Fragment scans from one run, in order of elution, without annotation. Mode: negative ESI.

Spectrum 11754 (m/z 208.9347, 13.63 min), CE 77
49.3581 96
56.9604 99
67.0855 96
80.7790 93
82.2415 100
135.1912 98

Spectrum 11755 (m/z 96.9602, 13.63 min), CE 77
76.9703 3
78.9592 79
79.9575 23
94.0678 3
96.9604 100

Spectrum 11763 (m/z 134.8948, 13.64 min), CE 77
73.3778 1
99.9261 14
134.8949 100

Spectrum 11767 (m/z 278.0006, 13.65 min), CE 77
50.6599 72
61.9885 100
62.1521 70
78.3432 71
140.5052 63
191.4821 61

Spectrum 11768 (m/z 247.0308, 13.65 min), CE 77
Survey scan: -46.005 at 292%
50.0908 57
50.0943 58
55.7370 63
77.0113 83
93.5826 62
112.1924 76
124.0201 100
130.5075 60
155.6157 63
174.2830 64

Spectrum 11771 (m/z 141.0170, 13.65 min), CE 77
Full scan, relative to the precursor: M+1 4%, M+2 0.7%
59.0139 100

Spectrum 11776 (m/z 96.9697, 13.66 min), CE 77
78.9592 100
79.9574 26
96.9697 27

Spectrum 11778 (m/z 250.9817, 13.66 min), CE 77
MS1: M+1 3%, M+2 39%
85.3179 83
99.8715 91
125.6256 80
176.4021 100

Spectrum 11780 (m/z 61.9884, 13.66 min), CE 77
45.9935 6
61.9884 100

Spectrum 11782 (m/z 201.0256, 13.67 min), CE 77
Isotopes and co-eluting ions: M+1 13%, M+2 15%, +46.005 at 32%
57.5848 3
59.0139 100
75.5858 4
93.6706 4
150.3069 4
157.0359 8
201.0251 5

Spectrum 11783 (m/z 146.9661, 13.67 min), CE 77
46.7235 3
49.1089 3
51.1133 3
61.9885 100

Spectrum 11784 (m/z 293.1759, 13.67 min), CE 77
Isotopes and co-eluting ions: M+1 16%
63.8856 9
64.0242 8
167.0195 10
192.1158 12
220.1460 51
221.1548 100
230.0593 9
236.1060 80
258.2469 9
274.8804 15

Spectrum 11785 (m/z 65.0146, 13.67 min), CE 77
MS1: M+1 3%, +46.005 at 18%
41.0478 6
65.0146 100

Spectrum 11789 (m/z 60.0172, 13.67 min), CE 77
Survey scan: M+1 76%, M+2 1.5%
60.0173 100

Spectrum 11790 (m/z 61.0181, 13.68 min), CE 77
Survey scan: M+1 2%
61.0181 100

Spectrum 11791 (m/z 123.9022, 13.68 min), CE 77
60.3852 5
61.5108 3
64.4259 4
64.6910 4
79.0005 4
94.0309 6
97.3508 4
112.5344 4
116.8152 5
123.9022 100

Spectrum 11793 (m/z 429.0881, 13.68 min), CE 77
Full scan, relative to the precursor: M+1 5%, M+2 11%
97.0413 37
128.0355 100
143.0465 86
304.0594 40
381.2610 38

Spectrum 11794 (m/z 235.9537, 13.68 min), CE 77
50.4734 29
59.0140 100
66.0622 30
75.7484 28
91.2414 28
95.4894 32
217.2646 32

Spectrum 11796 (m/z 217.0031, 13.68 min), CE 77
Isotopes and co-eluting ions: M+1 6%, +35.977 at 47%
59.0139 100
96.8736 10
134.0235 10
174.9925 22
217.0029 11

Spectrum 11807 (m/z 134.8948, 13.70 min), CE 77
60.9125 1
99.9258 12
134.8949 100

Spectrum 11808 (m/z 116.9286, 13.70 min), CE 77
59.8961 1
73.0296 6
81.0563 2
81.9532 1
99.9259 37
116.9287 100

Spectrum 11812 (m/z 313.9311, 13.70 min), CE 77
59.1933 13
61.9884 100
81.6883 13
89.2269 12
116.4152 13
123.3498 13
136.6964 13
265.0071 13

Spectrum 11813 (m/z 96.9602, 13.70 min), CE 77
44.9846 3
48.0640 4
78.9592 100
79.9577 19
94.1078 3
96.9603 90

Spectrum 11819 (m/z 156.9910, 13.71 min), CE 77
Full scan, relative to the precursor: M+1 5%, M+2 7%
59.0139 100
151.8837 7

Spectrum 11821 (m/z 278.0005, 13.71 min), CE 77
58.6675 98
99.0996 100
117.8593 96

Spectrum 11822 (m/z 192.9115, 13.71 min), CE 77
50.5825 20
56.2849 21
65.3766 19
77.7962 19
79.1701 19
97.5609 20
97.9312 24
174.9005 100
192.9116 74

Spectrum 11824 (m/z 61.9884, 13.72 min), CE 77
45.9935 7
61.9884 100

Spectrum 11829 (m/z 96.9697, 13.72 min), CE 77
78.9591 100
79.9573 20
96.9697 32

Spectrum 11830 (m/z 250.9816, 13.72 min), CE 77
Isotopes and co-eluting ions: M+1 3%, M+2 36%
86.3139 79
149.4509 73
159.7172 100

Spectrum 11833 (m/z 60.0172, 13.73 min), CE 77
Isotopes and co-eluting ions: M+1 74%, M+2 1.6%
60.0173 100

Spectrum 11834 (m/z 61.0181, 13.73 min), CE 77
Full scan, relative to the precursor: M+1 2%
60.9931 1
61.0181 100

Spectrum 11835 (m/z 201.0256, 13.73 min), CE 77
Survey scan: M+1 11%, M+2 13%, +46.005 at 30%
46.9976 4
59.0139 100
105.0494 4
157.0351 5

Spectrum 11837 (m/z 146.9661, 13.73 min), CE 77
55.9251 4
61.9885 100
69.0584 4

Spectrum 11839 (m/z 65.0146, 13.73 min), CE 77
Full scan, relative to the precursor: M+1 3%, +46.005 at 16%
46.5489 5
65.0146 100

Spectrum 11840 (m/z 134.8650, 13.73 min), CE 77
99.9258 37
111.1351 4
134.8658 100

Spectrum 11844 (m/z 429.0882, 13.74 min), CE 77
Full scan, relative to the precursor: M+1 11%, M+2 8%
128.0360 84
143.0470 100
175.0195 28
179.2203 30
210.0892 37
218.9321 35
272.0896 36
304.0636 78
306.0735 28
375.2968 28

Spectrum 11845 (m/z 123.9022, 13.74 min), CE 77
40.4131 4
45.1996 4
80.5239 4
98.4355 4
123.9023 100

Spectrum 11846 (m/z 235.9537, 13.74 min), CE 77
59.0139 100
66.1466 50
83.3657 49
101.4128 54
109.5170 63
111.9083 51
125.3090 57
193.3472 47

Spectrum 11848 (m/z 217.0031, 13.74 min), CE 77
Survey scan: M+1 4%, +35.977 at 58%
59.0139 100
73.4133 11
140.5094 11
174.9931 28
181.0407 11

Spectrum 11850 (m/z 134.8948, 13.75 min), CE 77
85.0385 1
91.9287 1
99.9260 11
134.8949 100

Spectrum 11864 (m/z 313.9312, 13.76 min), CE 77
52.2137 13
61.9884 100
95.1351 12
109.9412 13

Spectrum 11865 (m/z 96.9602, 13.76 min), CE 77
76.9705 4
78.9592 100
79.9577 15
96.9604 70

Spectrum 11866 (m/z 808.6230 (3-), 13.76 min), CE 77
192.3383 39
214.0723 100
261.2931 57
374.8685 43
587.0718 50

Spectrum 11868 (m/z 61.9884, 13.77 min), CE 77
45.9935 6
61.9884 100

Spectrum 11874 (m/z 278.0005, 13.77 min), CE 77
61.9884 100
102.9111 75
107.5503 90
162.4281 85
191.9133 79
192.5562 77

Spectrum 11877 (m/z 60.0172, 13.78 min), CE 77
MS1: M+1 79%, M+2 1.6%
60.0173 100

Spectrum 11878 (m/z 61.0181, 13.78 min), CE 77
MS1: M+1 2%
40.0054 1
61.0181 100

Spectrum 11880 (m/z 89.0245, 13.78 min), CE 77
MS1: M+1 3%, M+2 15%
43.0190 36
89.0246 100

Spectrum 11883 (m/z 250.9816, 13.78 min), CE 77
50.7582 80
51.5308 74
53.0925 84
63.4246 74
69.9013 90
136.2981 89
194.0917 100
228.7173 85

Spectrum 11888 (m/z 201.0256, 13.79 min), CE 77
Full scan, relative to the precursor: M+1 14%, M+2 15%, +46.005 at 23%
56.9413 4
59.0139 100
157.0360 6
201.0259 7

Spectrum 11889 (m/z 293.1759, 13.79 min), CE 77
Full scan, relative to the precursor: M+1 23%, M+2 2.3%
54.9028 8
71.0142 14
84.9183 8
98.9739 8
192.1154 15
220.1472 58
221.1548 100
236.1052 52
274.8826 13
293.1774 12

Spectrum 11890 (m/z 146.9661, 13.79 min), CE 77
44.9122 4
61.9884 100
62.9208 4
139.8223 4

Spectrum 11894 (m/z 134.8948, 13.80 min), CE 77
92.9073 1
99.9259 11
120.9826 1
134.8948 100

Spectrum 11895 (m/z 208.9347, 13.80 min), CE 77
51.1948 98
92.5616 99
117.8788 93
149.8902 100

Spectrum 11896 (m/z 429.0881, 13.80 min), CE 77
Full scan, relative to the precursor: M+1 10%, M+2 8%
69.9538 25
128.0359 100
143.0468 53
160.0084 39
175.0182 33
179.0452 39
197.0567 33
272.0902 48
304.0620 54

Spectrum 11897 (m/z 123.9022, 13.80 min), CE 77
45.9631 5
82.0299 4
94.0301 6
123.9023 100

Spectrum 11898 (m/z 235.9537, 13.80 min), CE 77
51.5362 39
59.0139 100
143.6184 36
147.8819 37
158.8961 36

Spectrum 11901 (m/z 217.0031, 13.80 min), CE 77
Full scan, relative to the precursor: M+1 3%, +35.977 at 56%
59.0140 100
62.8986 12
149.9241 10
174.9928 27

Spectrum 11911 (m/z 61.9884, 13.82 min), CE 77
45.9935 7
61.9884 100

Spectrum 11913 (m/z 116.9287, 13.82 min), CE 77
73.0296 10
99.9260 29
116.9287 100

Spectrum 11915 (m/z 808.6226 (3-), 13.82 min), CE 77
176.4710 50
214.0723 100
292.7127 52
469.0833 62
538.6766 51
1869.4136 64

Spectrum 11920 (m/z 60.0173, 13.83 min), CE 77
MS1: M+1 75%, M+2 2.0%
59.0140 1
60.0173 100

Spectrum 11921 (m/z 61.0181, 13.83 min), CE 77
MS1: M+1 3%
61.0182 100

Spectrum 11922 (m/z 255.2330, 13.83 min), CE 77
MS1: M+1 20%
58.0559 4
255.2334 100

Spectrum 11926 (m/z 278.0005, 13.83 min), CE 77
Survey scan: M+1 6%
70.3056 100
85.3662 82
137.1514 95
138.0121 78
146.4716 84
185.4687 97

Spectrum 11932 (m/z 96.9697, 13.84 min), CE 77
78.9592 100
79.9574 20
96.9697 29

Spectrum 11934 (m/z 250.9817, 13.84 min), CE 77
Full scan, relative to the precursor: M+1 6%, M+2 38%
53.4963 85
59.6022 89
175.1343 97
210.1691 100

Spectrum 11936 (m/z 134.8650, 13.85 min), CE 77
40.7288 5
44.3656 4
48.6943 4
48.7030 5
49.1226 5
78.4364 5
99.9261 45
134.8661 100

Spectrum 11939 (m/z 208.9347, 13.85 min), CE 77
58.9508 100
155.6125 92
160.7003 94
173.4509 93

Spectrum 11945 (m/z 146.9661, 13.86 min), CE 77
45.9139 7
61.9884 100
87.0091 10
94.9505 7
118.1149 7

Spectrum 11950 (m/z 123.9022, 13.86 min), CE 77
74.1559 4
94.0299 6
103.3324 4
105.2590 4
114.7445 4
114.8217 4
123.9023 100

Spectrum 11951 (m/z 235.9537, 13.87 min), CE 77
51.0556 30
52.9654 31
59.0140 100
163.1418 36
229.0087 36

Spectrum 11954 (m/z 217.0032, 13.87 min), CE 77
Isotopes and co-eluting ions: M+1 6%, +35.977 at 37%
59.0139 100
70.6785 13
74.9242 12
88.4962 13
121.5673 12
127.6875 11
174.9928 27

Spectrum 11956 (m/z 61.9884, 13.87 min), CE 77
45.9935 6
61.9885 100

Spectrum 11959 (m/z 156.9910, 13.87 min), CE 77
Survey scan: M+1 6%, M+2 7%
59.0140 100
121.9516 11

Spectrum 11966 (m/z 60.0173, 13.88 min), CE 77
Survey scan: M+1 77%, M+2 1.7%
60.0173 100

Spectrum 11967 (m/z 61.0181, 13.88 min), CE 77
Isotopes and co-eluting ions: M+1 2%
61.0182 100

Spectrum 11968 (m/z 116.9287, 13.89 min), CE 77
73.0297 9
99.0088 2
99.9259 35
116.9287 100

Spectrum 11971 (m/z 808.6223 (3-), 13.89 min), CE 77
214.0720 100
258.3529 83
281.5188 81
301.0872 80
463.1106 74

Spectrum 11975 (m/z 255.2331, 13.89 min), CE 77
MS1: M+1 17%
67.8705 4
255.2329 100

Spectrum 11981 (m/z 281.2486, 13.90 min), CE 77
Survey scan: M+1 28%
63.9028 18
281.2489 100

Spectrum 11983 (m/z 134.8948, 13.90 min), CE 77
73.0560 1
83.9434 1
99.9260 11
134.8949 100

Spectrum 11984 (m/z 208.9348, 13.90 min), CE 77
56.3331 100
59.6724 97
186.9002 100
193.1152 99

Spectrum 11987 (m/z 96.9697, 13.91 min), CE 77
76.9701 5
78.9593 100
79.9576 10
96.9698 27

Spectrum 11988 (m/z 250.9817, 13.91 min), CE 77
50.1534 90
54.3832 86
92.0277 88
150.2072 100

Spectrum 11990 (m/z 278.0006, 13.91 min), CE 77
52.3459 87
54.3441 92
81.4841 91
98.4702 91
106.5291 91
123.6031 100
165.4457 92
235.3097 84

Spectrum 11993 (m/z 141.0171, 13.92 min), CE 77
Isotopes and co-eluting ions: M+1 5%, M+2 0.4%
59.0140 100

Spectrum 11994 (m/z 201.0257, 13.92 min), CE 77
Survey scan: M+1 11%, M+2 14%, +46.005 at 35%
59.0139 100
111.9454 4
125.0379 3
157.0363 5

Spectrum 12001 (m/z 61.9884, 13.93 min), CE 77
45.9935 6
61.9885 100

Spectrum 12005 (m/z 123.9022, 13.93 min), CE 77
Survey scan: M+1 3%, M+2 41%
66.9373 4
90.9807 4
94.0304 7
123.9024 100

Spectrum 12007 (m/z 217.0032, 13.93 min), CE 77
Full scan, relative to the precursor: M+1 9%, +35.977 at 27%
58.4321 10
59.0140 100
113.8340 10
174.9930 29

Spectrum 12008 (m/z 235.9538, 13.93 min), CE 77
58.5746 25
58.7151 27
59.0140 100
84.3080 28
88.1519 29
95.0821 28
137.9915 47
209.6734 24
230.7123 27

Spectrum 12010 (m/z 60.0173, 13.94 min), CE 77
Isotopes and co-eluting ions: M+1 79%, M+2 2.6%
59.0139 1
60.0173 100

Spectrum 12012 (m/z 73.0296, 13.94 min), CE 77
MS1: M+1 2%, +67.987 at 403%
60.3947 5
73.0297 100

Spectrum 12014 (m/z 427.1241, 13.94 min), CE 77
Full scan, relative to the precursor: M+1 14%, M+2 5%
78.9594 9
149.8468 5
227.0440 100
427.1262 14

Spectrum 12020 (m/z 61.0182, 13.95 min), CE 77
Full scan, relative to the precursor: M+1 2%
61.0181 100

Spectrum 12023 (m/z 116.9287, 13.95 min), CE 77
73.0296 22
84.8997 3
99.0086 4
99.9260 36
116.9287 100

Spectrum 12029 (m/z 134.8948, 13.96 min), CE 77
71.0141 2
81.0479 2
99.9259 13
134.8949 100

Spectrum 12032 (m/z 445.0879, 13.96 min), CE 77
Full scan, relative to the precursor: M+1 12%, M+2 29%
109.9424 71
282.0384 31
401.0960 41
445.0896 100

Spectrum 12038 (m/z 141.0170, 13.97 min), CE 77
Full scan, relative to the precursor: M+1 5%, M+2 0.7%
59.0139 100

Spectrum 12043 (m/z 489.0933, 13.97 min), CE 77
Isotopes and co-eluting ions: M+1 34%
83.0824 32
90.7418 38
97.3669 33
102.2179 32
135.2032 36
267.0442 61
267.5613 31
347.0819 100

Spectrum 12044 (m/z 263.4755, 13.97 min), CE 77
78.9592 83
134.0473 100
189.9994 32
215.2306 37

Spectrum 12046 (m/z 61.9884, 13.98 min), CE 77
45.9935 6
61.9885 100

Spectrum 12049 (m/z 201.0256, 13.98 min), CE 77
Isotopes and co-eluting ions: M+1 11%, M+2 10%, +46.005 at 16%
59.0139 100
119.7353 5

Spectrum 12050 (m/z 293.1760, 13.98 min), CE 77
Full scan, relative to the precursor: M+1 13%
126.0595 9
170.1997 10
220.1475 51
221.1547 100
236.1043 48

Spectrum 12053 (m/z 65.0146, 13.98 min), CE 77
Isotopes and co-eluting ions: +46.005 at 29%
65.0146 100

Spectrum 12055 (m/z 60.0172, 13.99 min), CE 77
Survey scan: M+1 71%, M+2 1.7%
60.0173 100

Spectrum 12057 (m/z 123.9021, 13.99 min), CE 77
56.3090 5
58.1633 4
58.6204 5
70.4698 5
73.1123 4
73.4052 4
75.7588 4
94.0300 9
123.9022 100

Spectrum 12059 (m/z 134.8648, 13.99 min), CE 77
65.0405 4
99.9259 22
117.0087 3
118.1366 4
134.8658 100

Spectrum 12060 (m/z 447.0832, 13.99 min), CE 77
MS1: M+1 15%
61.9497 81
72.7764 95
82.6514 85
93.2599 78
156.6343 86
200.7523 84
270.2712 88
447.0833 100

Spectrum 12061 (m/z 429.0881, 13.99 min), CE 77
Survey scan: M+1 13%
93.1045 82
94.0608 77
128.0357 93
143.0465 100
159.9902 74
229.0420 82

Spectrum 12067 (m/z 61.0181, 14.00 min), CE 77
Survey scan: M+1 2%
61.0181 100

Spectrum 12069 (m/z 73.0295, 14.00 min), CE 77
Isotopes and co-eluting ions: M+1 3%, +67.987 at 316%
50.4036 6
73.0296 100

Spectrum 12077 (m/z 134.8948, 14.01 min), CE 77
56.0163 2
99.9256 14
125.8951 2
134.8948 100

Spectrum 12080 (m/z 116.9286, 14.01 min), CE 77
59.0136 4
73.0295 14
99.9260 41
105.0316 3
116.9287 100

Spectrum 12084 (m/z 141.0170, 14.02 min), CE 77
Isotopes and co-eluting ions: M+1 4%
59.0139 100

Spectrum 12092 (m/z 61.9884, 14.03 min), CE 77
45.9935 7
61.9885 100

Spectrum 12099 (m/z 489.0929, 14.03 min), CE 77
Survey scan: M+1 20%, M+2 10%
52.1928 100
100.9903 88
106.6026 85
115.7816 83
124.3494 96
160.5265 90
263.7264 89
265.3076 92
271.4887 100

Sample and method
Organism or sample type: Escherichia coli
MS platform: Thermo Orbitrap Exploris 240
Sample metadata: time: 2 h; strain: clinical isolate; treatment: untreated growth control; material: bacterial cell pellet; timepoint: 2h; sample source: E coli bacteria medium supernatant
Study: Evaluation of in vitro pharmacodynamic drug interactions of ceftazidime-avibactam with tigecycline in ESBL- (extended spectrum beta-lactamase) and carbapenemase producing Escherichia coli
